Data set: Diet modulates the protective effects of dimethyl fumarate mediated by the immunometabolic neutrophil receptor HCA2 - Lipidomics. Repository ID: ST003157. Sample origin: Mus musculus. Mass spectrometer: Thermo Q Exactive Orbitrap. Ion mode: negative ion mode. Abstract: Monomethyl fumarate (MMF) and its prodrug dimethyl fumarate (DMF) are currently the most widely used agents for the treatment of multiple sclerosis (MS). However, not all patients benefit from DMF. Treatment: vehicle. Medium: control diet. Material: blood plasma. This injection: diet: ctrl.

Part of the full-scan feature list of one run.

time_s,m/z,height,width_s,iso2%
1256,564.937,5.0e4,11,-
1256,1010.839,4.7e4,11,-
1256,850.820,4.6e4,11,-
1256,684.917,4.5e4,11,-
1256,769.089,4.3e4,11,-
1256,351.134,4.3e4,24,-
1256,970.834,4.1e4,18,-
1256,496.949,4.1e4,11,-
1256,442.894,4.0e4,11,-
1256,1177.909,3.8e4,18,-
1256,648.855,3.5e4,11,-
1256,598.853,3.4e4,11,-
1256,1078.827,3.3e4,13,-
1256,1064.811,3.2e4,11,-
1258,956.866,4.0e5,13,-
1258,724.874,2.8e5,11,-
1258,738.889,1.5e5,11,-
1258,1109.921,1.3e5,21,-
1258,714.845,1.0e5,13,-
1258,782.832,6.6e4,13,-
1258,580.867,6.2e4,11,-
1258,946.835,5.8e4,13,-
1258,632.925,5.3e4,8,-
1258,630.886,5.0e4,13,-
1258,728.860,5.0e4,16,-
1258,621.620,4.5e4,72,-
1258,716.842,4.0e4,13,-
1258,837.076,4.0e4,16,-
1258,698.873,3.6e4,16,-
1258,796.847,3.6e4,16,-
1258,562.899,3.5e4,13,-
1258,973.857,3.2e4,8,-
1261,918.850,1.9e5,13,-
1261,944.865,1.4e5,13,-
1261,1083.905,7.3e4,24,25
1261,994.881,5.8e4,13,25
1261,785.740,5.7e4,8,-
1261,635.635,3.9e4,72,-
1261,1273.052,3.5e4,11,-
1264,903.767,1.4e5,13,-
1264,311.169,1.2e5,300,-
1264,759.724,8.0e4,8,-
1264,589.593,5.3e4,10,-
1264,326.188,3.6e4,272,-
1264,297.153,3.5e4,208,-
1266,1191.924,9.8e4,16,29
1266,929.782,5.0e4,16,-
1266,970.881,3.4e4,19,-
1269,1123.936,5.3e5,24,28
1269,1418.101,9.8e4,13,48
1269,1259.911,4.3e4,19,30
1269,1165.908,3.4e4,16,23
1272,932.866,3.7e5,13,24
1272,958.880,2.8e5,24,-
1272,1097.921,2.1e5,21,26
1272,527.447,5.4e4,13,-
1280,946.881,8.0e4,17,28
1280,649.651,5.0e4,64,11
1280,972.898,3.1e4,16,-
1283,787.756,4.8e4,8,-
1283,663.667,3.4e4,68,-
1285,1486.164,2.2e5,17,59
1285,656.886,1.7e5,11,-
1285,960.894,1.0e5,30,26
1285,724.874,9.7e4,8,-
1285,670.902,8.2e4,11,-
1285,578.870,7.6e4,8,-
1285,1111.937,7.2e4,25,23
1285,378.153,7.0e4,11,-
1285,510.882,6.9e4,11,-
1285,792.861,6.5e4,8,-
1285,497.139,6.4e4,14,-
1285,738.890,5.9e4,8,-
1285,646.858,5.3e4,8,-
1285,565.126,5.1e4,8,-
1285,1554.152,4.6e4,11,53
1285,633.114,4.5e4,8,-
1285,714.845,4.4e4,8,-
1285,589.901,4.3e4,11,-
1285,806.877,3.9e4,8,-
1285,874.865,3.4e4,8,-
1285,592.885,3.3e4,11,-
1291,366.869,3.1e4,19,-
1299,1126.956,6.4e4,25,-
1299,677.683,5.2e4,55,-
1299,705.714,3.3e4,71,18
1302,1554.228,1.7e5,17,68
1305,656.887,5.2e5,11,-
1305,724.875,3.5e5,11,-
1305,602.915,3.5e5,11,-
1305,534.927,2.7e5,14,-
1305,670.903,2.5e5,11,-
1305,792.862,2.2e5,11,-
1305,578.870,2.2e5,11,-
1305,738.890,2.1e5,11,-
1305,646.858,1.8e5,11,-
1305,510.882,1.6e5,11,-
1305,714.846,1.4e5,11,-
1305,860.850,1.3e5,11,-
1305,806.878,1.2e5,11,-
1305,315.042,1.1e5,70,-
1305,384.936,1.0e5,11,-
1305,782.833,9.9e4,11,-
1305,316.948,9.0e4,11,-
1305,497.139,8.7e4,14,-
1305,928.838,8.5e4,11,-
1305,565.127,8.4e4,14,-
1305,378.154,8.2e4,14,-
1305,605.889,7.7e4,14,-
1305,537.902,7.7e4,11,-
1305,874.866,7.7e4,11,-
1305,592.886,7.7e4,11,-
1305,616.930,7.3e4,11,-
1305,660.874,7.0e4,11,-
1305,580.867,6.8e4,11,-
1305,429.151,6.6e4,14,-
1305,728.861,6.5e4,11,-
1305,648.856,6.4e4,11,-
1305,850.821,6.2e4,11,-
1305,701.102,6.0e4,14,-
1305,632.926,5.9e4,11,-
1305,942.853,5.9e4,11,-
1305,630.887,5.7e4,11,-
1305,633.115,5.7e4,11,-
1305,996.825,5.6e4,11,-
1305,524.898,5.6e4,11,-
1305,512.879,5.5e4,11,-
1305,698.875,5.4e4,11,-
1305,564.938,5.4e4,11,-
1305,796.849,5.4e4,11,-
1305,684.918,5.2e4,11,-
1305,769.090,5.0e4,14,-
1305,837.078,5.0e4,17,-
1305,752.905,4.6e4,11,-
1305,918.809,4.6e4,11,-
1305,442.895,4.3e4,11,-
1305,1010.841,4.3e4,11,-
1305,548.943,4.2e4,11,-
1305,716.843,4.2e4,14,-
1305,686.426,3.9e4,14,-
1305,379.157,3.9e4,14,-
1305,496.950,3.9e4,11,-
1305,820.893,3.8e4,11,-
1305,864.837,3.8e4,11,-
1305,1622.217,3.8e4,14,61
1305,700.913,3.7e4,17,-
1305,986.795,3.6e4,11,-
1305,568.841,3.6e4,14,-
1305,798.552,3.5e4,11,-
1305,766.862,3.5e4,11,-
1305,676.398,3.5e4,14,36
1305,351.135,3.5e4,14,-
1305,784.830,3.4e4,14,-
1305,1064.812,3.4e4,11,-
1305,932.825,3.2e4,11,-
1305,714.458,3.1e4,14,-
1324,510.883,2.3e5,108,31
1324,592.887,1.2e5,126,-
1324,497.140,8.7e4,170,-
1324,630.888,8.3e4,108,-
1324,378.154,7.3e4,28,-
1324,619.906,5.3e4,238,-
1324,496.951,4.7e4,99,-
1324,562.900,4.3e4,73,-
1327,578.871,3.0e5,154,33
1327,646.859,2.9e5,113,30
1327,714.847,2.8e5,114,-
1327,782.834,2.2e5,174,-
1327,796.850,1.3e5,101,31
1327,605.890,1.2e5,462,-
1327,728.862,1.2e5,114,-
1327,673.878,1.2e5,226,-
1327,864.839,1.2e5,44,-
1327,660.875,1.1e5,102,-
1327,537.902,1.0e5,200,-
1327,741.865,9.8e4,375,-
1327,716.844,8.7e4,174,-
1327,784.832,8.7e4,108,-
1327,632.926,8.6e4,117,-
1327,565.127,8.5e4,182,-
1327,809.854,8.4e4,86,-
1327,633.115,8.3e4,170,-
1327,701.103,8.3e4,226,-
1327,837.078,7.8e4,365,-
1327,698.875,7.6e4,103,-
1327,766.863,7.4e4,49,-
1327,769.091,7.2e4,175,-
1327,564.938,6.8e4,120,-
1327,852.820,6.4e4,54,-
1327,636.831,6.3e4,25,-
1327,905.067,6.3e4,211,-
1327,700.914,6.2e4,126,-
1327,524.899,6.2e4,48,-
1327,834.851,6.2e4,56,-
1327,768.902,5.9e4,108,-
1327,772.807,5.7e4,32,-
1327,850.905,5.5e4,50,-
1327,704.819,5.3e4,32,-
1327,823.871,5.1e4,42,-
1327,755.882,5.0e4,52,-
1327,973.055,4.9e4,135,-
1327,687.894,4.9e4,141,-
1327,726.879,4.7e4,134,-
1327,891.859,4.6e4,54,-
1327,568.842,4.6e4,39,-
1327,442.895,4.5e4,94,-
1327,780.880,4.4e4,47,-
1327,730.860,4.4e4,37,-
1327,714.930,4.3e4,166,-
1327,663.850,4.3e4,42,-
1327,469.914,4.2e4,138,-
1327,836.891,4.2e4,123,-
1327,916.856,4.1e4,103,-
1327,551.918,4.0e4,105,-
1327,918.892,3.8e4,123,-
1327,638.828,3.8e4,31,-
1327,662.872,3.8e4,54,-
1327,595.862,3.8e4,30,-
1327,712.892,3.7e4,103,-
1327,1041.043,3.6e4,57,-
1327,799.824,3.4e4,40,-
1327,398.952,3.4e4,108,-
1327,731.836,3.2e4,34,-
1327,644.904,3.2e4,48,-
1330,918.810,1.5e5,116,-
1330,986.796,1.2e5,212,33
1330,1000.813,8.3e4,50,-
1330,1054.784,7.8e4,52,-
1330,861.859,7.0e4,179,-
1330,877.840,6.0e4,321,-
1330,1013.818,4.7e4,193,-
1330,908.783,4.7e4,28,-
1330,1136.788,4.6e4,182,-
1330,959.848,4.1e4,42,-
1330,840.795,3.8e4,38,-
1330,984.845,3.7e4,44,-
1330,904.879,3.6e4,102,-
1330,892.811,3.5e4,25,-
1330,1002.813,3.4e4,44,-
1330,1038.817,3.4e4,42,-
1333,945.829,5.9e4,52,-
1336,715.848,3.4e4,49,-
1336,1027.838,3.3e4,50,-
1338,850.822,1.6e5,178,-
1338,1068.798,6.4e4,197,-
1338,920.807,5.8e4,105,-
1338,902.840,5.2e4,62,-
1338,970.828,4.8e4,32,-
1338,848.868,4.8e4,42,-
1338,690.884,3.8e4,178,-
1338,934.825,3.6e4,101,-
1338,810.865,3.4e4,88,-
1338,972.868,3.2e4,34,-
1338,1082.814,3.2e4,55,-
1341,932.826,9.7e4,50,-
1341,1122.770,5.1e4,189,-
1341,866.837,4.1e4,125,-
1341,894.847,3.5e4,37,-
1341,862.851,3.4e4,54,-
1347,844.588,1.0e5,21,49
1347,666.370,8.0e4,49,-
1347,816.556,7.8e4,30,39
1347,854.617,7.0e4,21,-
1347,668.368,5.9e4,13,-
1347,722.433,4.3e4,48,66
1347,834.559,3.9e4,18,67
1347,696.399,3.9e4,49,-
1347,874.619,3.7e4,22,-
1347,1056.781,3.6e4,153,-
1347,1295.090,3.2e4,95,-
1347,750.464,3.2e4,39,-
1349,1333.147,3.9e4,53,-
1358,1305.115,3.7e4,175,-
1366,882.648,4.0e4,49,-
1369,872.619,6.3e4,46,-
1369,1182.962,4.3e4,270,-
1369,1334.150,3.6e4,59,-
1369,1351.151,3.3e4,89,-
1369,1240.028,3.1e4,186,-
1370,1418.243,3.3e4,91,-
1372,1324.123,3.5e4,58,-
1372,910.679,3.3e4,69,-
1374,900.651,4.0e4,70,-
1374,1361.177,3.4e4,96,-
1376,1306.118,3.5e4,169,-
1384,1389.207,3.3e4,153,-
1421,1239.024,3.4e4,269,-
1434,1155.933,4.2e4,235,-
1436,1217.779,3.2e4,150,-
1446,1184.963,3.3e4,300,-
1450,1127.900,4.3e4,264,-
1454,1183.966,4.7e4,165,-
1454,1277.083,4.1e4,178,-
1455,1210.994,4.0e4,222,-
1455,1126.898,3.9e4,260,-
1460,1222.023,5.0e4,169,-
1476,1109.897,3.4e4,103,-
1477,1221.020,4.9e4,239,-
1477,1154.931,4.8e4,235,-
1486,935.846,3.4e4,111,-
1490,867.858,3.4e4,62,-
1494,634.890,4.4e4,74,-
1508,1192.990,6.3e4,263,-
1519,702.877,3.4e4,101,-
1521,888.599,3.3e4,121,-
1527,1156.931,3.6e4,275,-
1530,1098.867,3.2e4,37,-
1539,1472.736,4.1e4,168,-
1546,1133.801,3.5e4,172,-
1548,1108.894,4.2e4,45,-
1550,1164.959,6.2e4,216,-
1550,833.864,4.4e4,11,-
1551,1249.050,4.9e4,19,-
1551,1149.791,3.3e4,511,-
1553,1136.927,5.9e4,227,38
1557,1190.757,4.0e4,418,-
1560,702.877,3.9e4,22,-
1560,566.901,3.9e4,123,-
1572,1272.760,3.9e4,11,-
1577,1204.775,4.5e4,60,-
1594,1193.993,5.3e4,269,-
1594,1165.957,5.3e4,244,-
1594,1211.996,3.5e4,34,-
1596,1278.085,3.7e4,50,-
1598,1098.805,3.5e4,29,-
1609,1296.805,3.2e4,299,-
1611,566.901,3.9e4,30,-
1615,1066.809,3.7e4,81,-
1615,867.857,3.4e4,154,-
1617,731.883,4.8e4,39,-
1617,1418.766,4.2e4,100,-
1634,1095.820,3.5e4,287,-
1640,998.823,3.9e4,161,-
1660,1340.749,3.7e4,82,-
1680,817.557,3.6e4,63,-
1687,976.848,3.5e4,58,-
1687,1133.800,3.4e4,87,-
1688,962.832,3.7e4,55,-
1693,840.872,3.4e4,16,-
1709,697.888,3.6e4,201,-
1719,1065.814,4.3e4,163,-
1723,901.852,3.6e4,66,-
1723,718.445,3.1e4,150,-
1724,935.845,3.8e4,28,-
1728,834.850,3.1e4,67,-
1730,694.400,5.4e4,159,-
1731,686.426,3.2e5,698,-
1731,676.397,2.5e5,720,-
1731,742.489,1.4e5,623,-
1731,678.395,1.1e5,616,-
1731,760.491,9.7e4,526,-
1731,788.523,7.0e4,118,-
1732,483.797,3.2e4,13,-
1734,634.889,4.2e4,40,-
1734,566.901,4.1e4,11,-
1734,702.877,3.3e4,19,-
1736,1147.817,3.3e4,202,-
1752,878.850,3.2e4,24,-
1755,997.830,4.9e4,372,-
1759,969.839,3.6e4,175,-
1760,1364.792,3.4e4,152,-
1766,688.741,3.2e4,15,-
1767,861.828,3.6e4,33,-
1786,1201.786,3.2e4,172,-
1789,793.839,3.8e4,41,-
1799,1011.845,3.5e4,60,-
1809,861.828,3.8e4,44,-
1810,1486.751,4.0e4,97,-
1822,667.372,3.6e4,100,-
1830,657.867,5.2e4,535,-
1830,522.915,3.4e4,67,-
1830,1326.731,3.2e4,40,-
1832,1081.803,3.9e4,81,-
1850,929.821,3.6e4,18,-
1853,672.412,4.6e4,61,-
1867,702.877,3.2e4,37,-
1868,1133.799,4.5e4,106,-
1879,1065.813,4.5e4,289,-
1879,1258.743,3.6e4,68,-
1880,1095.818,3.4e4,196,-
1883,1066.807,3.3e4,64,-
1884,935.845,3.3e4,42,-
1894,1340.747,3.1e4,137,-
1913,1486.751,3.2e4,46,-
1927,867.857,3.6e4,117,-
1936,684.747,3.2e4,28,-
1938,1296.804,3.3e4,112,-
1948,861.827,3.6e4,122,-
1951,640.334,3.6e4,85,-
1954,793.840,3.8e4,98,-
1954,1201.785,3.4e4,161,-
1956,638.337,4.9e4,66,-
1956,707.429,3.9e4,35,-
1956,1147.817,3.3e4,24,-
1957,826.583,5.4e4,420,-
1959,1326.733,3.2e4,36,-
1969,1022.797,3.2e4,106,-
1972,697.888,3.5e4,49,-
1973,1014.826,4.0e4,14,-
1979,1046.747,3.3e4,45,-
